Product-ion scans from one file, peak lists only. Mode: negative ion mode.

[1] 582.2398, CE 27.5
(61.9870,100)

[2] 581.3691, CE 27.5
(59.0125,100)
(80.9638,6)
(277.2170,4)

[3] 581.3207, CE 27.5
(61.9870,100)

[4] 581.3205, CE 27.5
(61.9870,100)

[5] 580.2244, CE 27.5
(59.0125,4)
(61.9870,100)
(71.0125,3)
(520.2469,4)

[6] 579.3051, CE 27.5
(61.9870,100)

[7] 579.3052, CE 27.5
(61.9870,100)

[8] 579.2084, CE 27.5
(59.0126,4)
(71.0125,3)
(85.0283,15)
(87.0075,4)
(93.0333,8)
(127.0391,3)
(172.0522,5)
(173.0448,3)
(173.0599,8)
(191.0555,100)
(192.0591,5)
(200.0473,5)
(285.0404,22)
(297.1498,3)
(325.1446,24)
(343.1549,25)
(369.1342,53)
(370.1372,6)
(387.1450,51)
(388.1476,6)
(561.1979,10)

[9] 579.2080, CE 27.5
(59.0124,4)
(71.0126,4)
(85.0282,15)
(87.0075,4)
(93.0333,8)
(127.0389,4)
(161.0234,4)
(172.0521,7)
(173.0444,4)
(173.0598,7)
(191.0554,100)
(192.0588,5)
(200.0472,5)
(285.0405,18)
(297.1499,4)
(325.1445,22)
(343.1546,21)
(369.1341,51)
(370.1368,6)
(387.1449,47)
(388.1493,6)
(561.1974,9)

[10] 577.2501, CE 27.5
(59.0125,10)
(61.9870,5)
(71.0125,6)
(75.0074,100)
(89.0231,10)
(101.0231,5)
(131.0338,4)
(149.0446,10)
(191.0553,10)

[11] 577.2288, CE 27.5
(67.0176,14)
(71.0125,6)
(78.9577,16)
(85.0282,5)
(87.0075,18)
(93.0333,90)
(96.9684,5)
(111.0440,11)
(124.0154,7)
(134.0365,14)
(135.0441,100)
(151.0391,16)
(173.0447,50)
(179.0342,24)
(191.0554,49)
(269.0449,6)
(307.0821,6)
(308.0899,24)
(346.0557,9)
(352.0801,14)
(385.1658,8)
(577.2289,23)

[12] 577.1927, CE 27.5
(59.0125,5)
(69.0332,7)
(72.9918,7)
(89.0232,3)
(93.0333,8)
(101.0232,5)
(119.0491,10)
(147.0442,42)
(153.0548,7)
(165.0548,100)
(166.0580,5)
(173.0447,3)
(191.0554,30)
(429.1396,11)
(577.1895,10)

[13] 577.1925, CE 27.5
(59.0125,19)
(71.0125,9)
(85.0282,12)
(87.0075,4)
(89.0232,8)
(93.0334,9)
(101.0232,4)
(155.0341,3)
(173.0448,4)
(179.0552,3)
(191.0554,100)
(192.0589,4)
(341.1393,3)
(385.1287,26)

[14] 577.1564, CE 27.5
(59.0125,38)
(68.9969,23)
(69.0333,14)
(71.0125,25)
(89.0231,22)
(93.0334,32)
(101.0232,42)
(121.0285,19)
(127.0391,11)
(169.0650,100)
(187.0755,14)
(189.0550,11)
(191.0554,24)
(197.0601,28)
(213.0551,21)
(229.0866,15)
(241.0500,37)
(241.0863,22)
(273.0767,83)
(301.0714,16)
(505.1718,28)
(577.1558,41)

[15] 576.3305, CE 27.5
(59.0125,33)
(78.9578,28)
(80.9639,4)
(152.9950,4)
(168.0421,4)
(224.0688,11)
(277.2171,100)
(278.2206,10)
(502.2941,63)
(503.2970,9)

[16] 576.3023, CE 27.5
(61.9870,100)

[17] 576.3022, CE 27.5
(61.9870,100)
(80.9640,8)

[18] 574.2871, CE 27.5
(61.9870,100)

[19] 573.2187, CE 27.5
(61.9870,22)
(69.0332,59)
(71.0125,9)
(73.0282,19)
(95.0490,30)
(97.0647,25)
(99.0439,8)
(101.0233,6)
(107.0491,12)
(113.0233,28)
(123.0441,28)
(135.0442,6)
(141.0547,16)
(151.0758,7)
(165.0549,8)
(169.0865,12)
(191.0556,13)
(213.0762,32)
(357.1190,7)
(375.1297,16)
(499.1817,10)
(573.2184,100)

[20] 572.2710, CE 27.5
(61.9870,100)

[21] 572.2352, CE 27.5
(59.0125,97)
(68.9969,11)
(69.0331,8)
(71.0125,64)
(85.0282,13)
(89.0231,100)
(93.0334,7)
(95.0126,12)
(101.0232,55)
(113.0232,29)
(119.0338,37)
(123.0441,17)
(143.0340,7)
(155.0340,25)
(161.0450,9)
(173.0445,7)
(179.0553,47)
(191.0554,17)
(225.0759,9)
(284.0328,12)
(285.0403,95)
(529.1367,9)

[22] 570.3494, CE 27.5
(61.9870,100)
(191.0553,4)

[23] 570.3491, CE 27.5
(61.9870,100)
(87.0439,6)
(191.0553,4)

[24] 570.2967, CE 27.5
(78.9577,11)
(191.0558,3)
(195.1384,21)
(242.0799,4)
(277.2171,19)
(295.2277,100)
(296.2310,10)
(520.3040,69)
(521.3078,11)

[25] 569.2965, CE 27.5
(59.0125,6)
(61.9870,6)
(71.0125,5)
(73.0281,5)
(87.0440,7)
(101.0232,5)
(109.0285,3)
(137.0961,17)
(155.1068,91)
(156.1104,5)
(169.1223,4)
(179.0341,4)
(181.0863,4)
(191.0555,8)
(199.0970,45)
(213.1128,4)
(241.1078,17)
(301.1300,5)
(569.2963,100)

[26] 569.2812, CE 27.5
(59.0125,23)
(61.9870,36)
(71.0125,23)
(73.0282,6)
(78.9578,3)
(85.0282,9)
(87.0439,100)
(89.0232,15)
(93.0335,6)
(101.0232,16)
(113.0232,5)
(125.0232,3)
(131.0340,7)
(149.0443,4)
(153.0548,5)
(171.1015,6)
(191.0554,15)
(341.2349,4)
(377.2173,3)
(421.2086,9)
(509.2597,47)
(510.2616,6)

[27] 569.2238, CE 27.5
(59.0123,4)
(61.9870,7)
(68.9969,15)
(69.0334,7)
(79.0175,5)
(93.0334,5)
(95.0127,24)
(97.0283,4)
(101.0233,28)
(111.0441,13)
(123.0081,5)
(123.0441,48)
(137.0961,6)
(149.0233,4)
(155.0341,100)
(155.1068,33)
(191.0553,17)
(199.0970,26)
(225.0766,12)
(241.1088,6)
(413.1804,6)
(569.2232,35)

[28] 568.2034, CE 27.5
(59.0125,30)
(60.0157,3)
(61.0167,4)
(61.9870,100)

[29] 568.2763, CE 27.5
(61.9870,100)

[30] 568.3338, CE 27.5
(61.9870,100)

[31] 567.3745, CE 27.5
(59.0125,53)
(61.9870,10)
(71.0125,26)
(73.0282,9)
(83.0123,5)
(85.0283,15)
(89.0233,7)
(93.0334,3)
(99.0075,5)
(101.0231,18)
(113.0231,13)
(137.0963,7)
(155.1068,33)
(159.0295,4)
(161.0445,11)
(191.0555,8)
(199.0967,11)
(345.3001,6)
(507.3535,100)
(508.3567,15)

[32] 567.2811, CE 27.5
(59.0125,14)
(61.9870,5)
(71.0125,9)
(73.0282,4)
(85.0282,5)
(87.0438,2)
(89.0232,3)
(101.0232,5)
(113.0233,3)
(135.0806,3)
(137.0962,14)
(153.0912,4)
(155.1068,72)
(156.1102,3)
(181.0860,3)
(191.0553,4)
(199.0968,18)
(205.1226,5)
(241.1081,3)
(507.3536,14)
(567.2809,100)

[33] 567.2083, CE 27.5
(59.0125,35)
(71.0125,37)
(85.0283,13)
(89.0231,37)
(101.0231,20)
(113.0232,16)
(119.0340,12)
(137.0233,13)
(161.0446,9)
(165.0184,72)
(179.0343,24)
(179.0551,16)
(180.0419,37)
(191.0554,9)
(195.0656,38)
(225.0762,25)
(327.0872,12)
(342.1106,19)
(357.1341,100)
(358.1364,10)
(519.1891,9)
(567.2069,14)

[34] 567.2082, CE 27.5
(59.0125,34)
(71.0125,36)
(85.0283,12)
(89.0231,32)
(101.0232,18)
(113.0233,14)
(119.0339,12)
(137.0235,11)
(161.0448,9)
(165.0184,60)
(179.0341,20)
(179.0551,18)
(180.0419,35)
(191.0553,8)
(195.0655,46)
(225.0763,28)
(327.0863,14)
(342.1107,18)
(357.1342,100)
(358.1376,12)
(387.1445,9)
(567.2088,14)

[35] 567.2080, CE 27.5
(59.0125,3)
(61.9870,7)
(67.0176,4)
(85.0283,7)
(87.0076,5)
(93.0334,27)
(111.0440,4)
(134.0362,4)
(135.0441,12)
(160.0157,5)
(173.0448,11)
(179.0346,4)
(191.0554,100)
(192.0588,4)
(269.0455,8)
(299.1288,6)
(343.1182,13)
(351.0724,6)
(405.0613,13)
(535.1821,25)
(536.1870,4)
(567.2098,6)

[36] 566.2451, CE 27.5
(59.0125,66)
(61.9870,100)
(71.0125,8)
(85.0283,7)
(89.0232,4)
(93.0334,4)
(101.0232,6)
(113.0233,4)
(191.0554,42)
(192.0587,12)
(193.0597,4)
(342.1432,5)
(374.1669,5)
(399.2381,12)
(417.2499,10)
(459.2587,4)

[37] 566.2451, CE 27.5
(61.9870,100)

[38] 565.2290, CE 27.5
(59.0125,100)
(329.1394,6)
(341.1393,3)

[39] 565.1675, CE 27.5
(59.0125,11)
(71.0125,8)
(89.0230,6)
(190.0500,9)
(191.0553,15)
(239.1182,10)
(241.0976,6)
(253.0616,11)
(255.0775,7)
(257.0454,25)
(267.0772,10)
(268.0841,9)
(281.0930,8)
(283.1084,46)
(309.0883,23)
(327.0983,14)
(341.1134,8)
(371.0883,18)
(385.1034,21)
(403.1100,27)
(533.1400,6)
(565.1663,100)

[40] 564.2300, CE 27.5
(61.9870,100)
(191.0555,5)
(269.0454,26)
(270.0489,30)

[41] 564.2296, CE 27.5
(61.9870,100)
(269.0454,7)
(270.0488,9)

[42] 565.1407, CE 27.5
(72.9918,7)
(85.0283,8)
(87.0075,3)
(93.0334,10)
(109.0285,3)
(121.0285,3)
(137.0235,16)
(139.0390,4)
(149.0237,4)
(167.0339,5)
(173.0447,12)
(191.0554,100)
(192.0585,4)
(193.0140,8)
(247.0454,15)
(565.1396,12)

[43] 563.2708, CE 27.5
(59.0125,86)
(61.9870,7)
(69.0332,4)
(71.0125,65)
(72.9918,6)
(73.0282,11)
(85.0283,14)
(87.0075,9)
(89.0231,97)
(93.0334,7)
(95.0125,5)
(96.9587,7)
(101.0232,50)
(111.0077,7)
(113.0233,11)
(119.0342,8)
(131.0339,40)
(149.0446,100)
(155.0341,17)
(173.0450,5)
(191.0554,51)
(503.2487,7)

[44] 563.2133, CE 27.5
(59.0125,100)
(71.0125,5)
(85.0282,4)
(89.0232,5)
(93.0333,5)
(149.0441,3)
(173.0445,5)
(191.0553,34)
(269.0453,10)
(285.0404,8)
(327.1247,5)
(339.1235,5)
(353.1390,4)
(371.1502,4)

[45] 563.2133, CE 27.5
(85.0282,9)
(87.0075,4)
(93.0334,11)
(124.0156,4)
(134.0363,5)
(135.0441,64)
(151.0392,8)
(173.0447,4)
(179.0341,14)
(191.0554,100)
(307.0818,4)
(308.0900,13)
(327.1602,7)
(352.0794,9)
(353.1390,6)
(371.1497,46)
(372.1533,6)
(563.2131,12)

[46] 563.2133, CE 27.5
(67.0176,7)
(71.0126,4)
(85.0282,8)
(87.0075,10)
(93.0333,41)
(111.0440,5)
(133.0285,7)
(134.0364,6)
(135.0441,42)
(151.0390,5)
(160.0157,4)
(173.0447,17)
(179.0342,10)
(191.0554,100)
(192.0588,5)
(308.0899,9)
(327.1601,9)
(351.0724,10)
(352.0793,6)
(371.1499,21)
(545.2023,6)
(563.2130,33)

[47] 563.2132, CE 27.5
(85.0282,12)
(87.0076,4)
(93.0333,8)
(172.0520,4)
(173.0445,5)
(174.0314,3)
(191.0554,100)
(192.0589,3)
(281.1546,4)
(309.1495,18)
(327.1603,10)
(329.1394,6)
(353.1397,6)
(371.1497,37)
(372.1529,5)
(545.2026,4)

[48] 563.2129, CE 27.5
(85.0282,12)
(87.0074,4)
(93.0334,13)
(124.0154,4)
(127.0390,4)
(134.0362,7)
(135.0441,88)
(150.0312,3)
(151.0393,9)
(160.0157,3)
(173.0448,4)
(179.0341,17)
(191.0553,100)
(307.0818,4)
(308.0900,12)
(327.1609,8)
(343.1559,3)
(352.0796,9)
(353.1391,6)
(371.1496,39)
(372.1527,6)
(563.2126,10)

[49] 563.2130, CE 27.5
(67.0175,3)
(85.0282,8)
(87.0074,5)
(93.0333,19)
(133.0284,3)
(134.0365,4)
(135.0441,24)
(151.0392,3)
(160.0154,4)
(173.0446,9)
(179.0342,6)
(191.0553,100)
(192.0589,4)
(308.0901,5)
(309.1492,3)
(327.1596,10)
(351.0715,5)
(352.0791,4)
(371.1496,24)
(372.1529,4)
(563.2127,14)

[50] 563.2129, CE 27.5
(85.0282,8)
(87.0075,3)
(93.0333,12)
(124.0157,4)
(134.0361,5)
(135.0441,60)
(151.0390,9)
(173.0448,6)
(179.0342,16)
(191.0554,100)
(192.0588,4)
(307.0817,3)
(308.0895,8)
(327.1589,7)
(352.0797,5)
(353.1388,4)
(371.1495,34)
(372.1524,4)
(563.2129,8)

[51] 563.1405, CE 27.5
(59.0125,4)
(85.0282,12)
(87.0075,5)
(93.0333,7)
(127.0391,3)
(155.0341,6)
(191.0553,100)
(192.0589,4)
(234.0167,3)
(327.1444,4)

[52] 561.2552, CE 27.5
(58.0047,4)
(59.0125,94)
(71.0125,61)
(72.9918,5)
(73.0282,10)
(85.0283,10)
(87.0073,6)
(89.0232,100)
(101.0232,44)
(113.0233,10)
(119.0339,6)
(131.0340,34)
(137.0960,4)
(149.0447,80)
(191.0555,18)

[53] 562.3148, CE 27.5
(78.9577,9)
(191.0553,6)
(199.1334,25)
(214.0480,4)
(347.2594,7)
(365.2695,100)
(366.2728,12)
(562.3148,22)

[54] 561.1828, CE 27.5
(59.0126,6)
(67.0176,32)
(69.0333,5)
(71.0126,7)
(93.0333,24)
(95.0127,9)
(97.0284,6)
(101.0232,5)
(105.0183,4)
(111.0441,11)
(121.0285,5)
(123.0442,7)
(127.0391,94)
(137.0237,4)
(149.0236,7)
(155.0341,29)
(173.0447,14)
(191.0555,5)
(217.0715,8)
(329.0879,44)
(367.1019,6)
(561.1827,100)

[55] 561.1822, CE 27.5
(59.0126,6)
(67.0175,4)
(71.0125,7)
(93.0333,14)
(95.0126,26)
(101.0232,10)
(111.0438,4)
(123.0443,6)
(155.0340,100)
(156.0372,3)
(173.0450,8)
(561.1824,44)

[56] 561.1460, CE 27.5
(59.0125,10)
(71.0125,12)
(72.9918,5)
(83.0126,4)
(85.0282,53)
(89.0232,10)
(96.9591,5)
(101.0232,10)
(111.0076,100)
(129.0183,36)
(149.0448,6)
(154.9978,10)
(155.0341,5)
(173.0083,64)
(191.0554,9)

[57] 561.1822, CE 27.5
(59.0124,9)
(67.0175,5)
(68.9969,5)
(71.0125,9)
(89.0230,6)
(93.0333,16)
(95.0126,33)
(101.0233,9)
(111.0438,4)
(123.0440,8)
(155.0340,100)
(156.0371,4)
(173.0446,8)
(329.0884,5)
(561.1820,74)

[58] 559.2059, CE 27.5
(59.0125,5)
(71.0125,10)
(78.9846,5)
(79.9561,8)
(80.9639,55)
(85.0283,4)
(94.9796,13)
(101.0234,6)
(122.9749,5)
(125.0236,4)
(148.9904,5)
(151.0028,10)
(152.9853,6)
(164.9858,10)
(173.0447,5)
(187.0394,6)
(191.0551,4)
(209.1181,4)
(225.0070,22)
(317.0127,4)
(479.0654,12)
(559.2086,100)

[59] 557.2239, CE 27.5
(59.0125,4)
(69.0333,8)
(99.0804,28)
(101.0232,5)
(145.0860,100)
(146.0894,4)
(153.0549,7)
(429.1399,13)
(557.2224,10)

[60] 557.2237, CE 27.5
(59.0125,12)
(61.9871,7)
(69.0333,10)
(71.0125,7)
(85.0282,6)
(87.0438,8)
(101.0232,8)
(107.0854,14)
(135.0443,8)
(137.0961,19)
(151.0757,9)
(155.1068,100)
(173.0452,7)
(191.0553,19)
(195.0656,22)
(199.0968,73)
(241.1075,19)
(301.1285,13)
(351.0876,8)
(361.1493,10)
(513.2343,32)
(557.2227,50)

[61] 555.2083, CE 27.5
(59.0125,5)
(69.0333,20)
(87.0439,6)
(93.0335,5)
(97.0283,100)
(111.0077,20)
(123.0441,14)
(137.0963,14)
(141.0183,9)
(149.0600,6)
(155.1069,83)
(167.0706,6)
(169.1226,5)
(191.0555,9)
(193.0495,5)
(199.0970,47)
(211.0606,11)
(241.1079,16)
(301.1291,8)
(361.1503,7)
(511.2161,8)
(555.2076,47)

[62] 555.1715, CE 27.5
(59.0125,4)
(61.9870,4)
(106.0049,4)
(121.0285,46)
(123.0075,4)
(134.0365,5)
(148.0155,4)
(149.0598,4)
(153.0548,38)
(155.1069,7)
(163.0391,7)
(181.0497,8)
(182.0213,6)
(197.0448,100)
(199.0970,8)
(211.0605,14)
(240.0425,5)
(255.0660,12)
(270.0897,12)
(271.0972,8)
(283.1190,4)
(301.1076,10)

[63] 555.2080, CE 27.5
(59.0125,4)
(61.9869,5)
(78.9577,4)
(87.0438,4)
(88.9867,4)
(96.9589,5)
(96.9684,5)
(109.0283,5)
(120.0206,5)
(123.0439,4)
(148.0157,41)
(153.0549,43)
(155.1069,15)
(163.0393,46)
(166.0262,7)
(181.0498,58)
(199.0970,22)
(211.0606,100)
(212.0638,5)
(241.1076,7)
(283.1184,11)
(343.1402,10)

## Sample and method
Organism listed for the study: Lonicera japonica
Mass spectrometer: Q Exactive
Project: Reference metabolome of Lonicera japonica, several tissues, redundant spectra removed
